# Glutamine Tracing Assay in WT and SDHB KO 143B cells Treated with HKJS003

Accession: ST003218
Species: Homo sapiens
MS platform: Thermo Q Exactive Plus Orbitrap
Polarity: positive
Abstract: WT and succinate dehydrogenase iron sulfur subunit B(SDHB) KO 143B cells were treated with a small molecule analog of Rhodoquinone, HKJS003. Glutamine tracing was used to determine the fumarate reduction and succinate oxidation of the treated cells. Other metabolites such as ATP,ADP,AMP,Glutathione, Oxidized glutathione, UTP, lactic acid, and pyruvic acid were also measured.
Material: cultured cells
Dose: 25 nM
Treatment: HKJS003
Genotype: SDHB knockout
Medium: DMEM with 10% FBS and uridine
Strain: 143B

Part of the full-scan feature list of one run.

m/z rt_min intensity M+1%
233.107 7.73 8.6e4 -
307.026 7.73 8.6e4 -
282.146 7.73 7.0e4 -
105.045 7.73 6.4e4 -
314.085 7.73 5.8e4 -
255.195 7.73 4.3e4 -
152.082 7.73 2.5e4 -
247.140 7.75 4.3e5 11
304.100 7.75 3.2e5 -
106.087 7.75 3.1e5 -
311.139 7.75 3.0e5 -
221.988 7.75 1.1e5 -
428.276 7.75 8.1e4 -
363.028 7.75 7.1e4 -
355.131 7.75 6.5e4 -
216.981 7.75 6.2e4 -
330.929 7.75 4.4e4 -
188.129 7.75 4.0e4 -
190.050 7.75 3.9e4 -
220.133 7.75 3.3e4 -
97.077 7.77 3.4e5 -
148.043 7.77 3.2e5 -
177.069 7.77 2.7e5 -
286.140 7.77 2.6e5 -
305.070 7.77 2.1e5 -
180.003 7.77 1.4e5 -
424.115 7.77 1.3e5 -
196.073 7.77 1.2e5 -
383.116 7.77 1.2e5 -
233.091 7.77 1.1e5 -
139.018 7.77 1.0e5 -
187.108 7.77 9.6e4 -
354.077 7.77 8.5e4 -
212.064 7.77 8.0e4 -
292.036 7.77 6.8e4 -
375.117 7.77 6.7e4 -
399.250 7.77 4.8e4 -
193.086 7.77 4.7e4 -
74.101 7.77 4.2e4 -
145.170 7.77 3.7e4 -
357.147 7.77 3.4e4 -
111.044 7.77 3.1e4 -
332.095 7.80 4.1e5 -
176.092 7.80 3.8e5 -
252.144 7.80 3.4e5 -
310.113 7.80 3.0e5 -
198.043 7.80 2.5e5 -
120.060 7.80 2.5e5 -
274.187 7.80 2.3e5 -
338.182 7.80 1.8e5 -
283.075 7.80 1.8e5 -
402.133 7.80 1.4e5 -
292.103 7.80 1.3e5 -
385.004 7.80 1.2e5 -
193.095 7.80 1.2e5 -
142.123 7.80 9.8e4 -
211.109 7.80 9.5e4 -
252.049 7.80 8.7e4 -
120.056 7.80 7.7e4 -
354.135 7.80 6.9e4 -
474.256 7.80 6.7e4 -
275.104 7.80 6.4e4 -
173.041 7.80 6.2e4 -
120.091 7.80 6.1e4 -
247.129 7.80 5.8e4 -
441.157 7.80 5.1e4 -
180.102 7.80 5.0e4 -
159.077 7.80 4.7e4 -
313.176 7.80 3.7e4 -
246.181 7.82 3.3e5 -
380.151 7.82 2.9e5 22
244.079 7.82 1.8e5 -
98.061 7.82 1.7e5 -
407.076 7.82 1.6e5 -
436.084 7.82 1.5e5 -
143.082 7.82 1.5e5 -
180.062 7.82 1.2e5 -
415.100 7.82 8.4e4 -
416.097 7.82 7.7e4 -
217.067 7.82 6.5e4 -
602.190 7.82 5.9e4 -
177.087 7.82 5.8e4 -
230.045 7.82 5.7e4 -
317.193 7.82 4.5e4 -
161.092 7.84 3.4e5 -
229.118 7.84 3.4e5 -
84.045 7.84 3.3e5 -
142.048 7.84 2.9e5 -
214.012 7.84 2.4e5 -
121.063 7.84 2.0e5 -
330.097 7.84 1.8e5 -
308.115 7.84 1.4e5 -
317.025 7.84 1.3e5 -
140.986 7.84 1.2e5 -
295.044 7.84 1.1e5 -
422.106 7.84 1.0e5 -
89.108 7.84 9.7e4 -
261.093 7.84 7.3e4 -
179.037 7.84 7.3e4 -
263.081 7.84 6.4e4 -
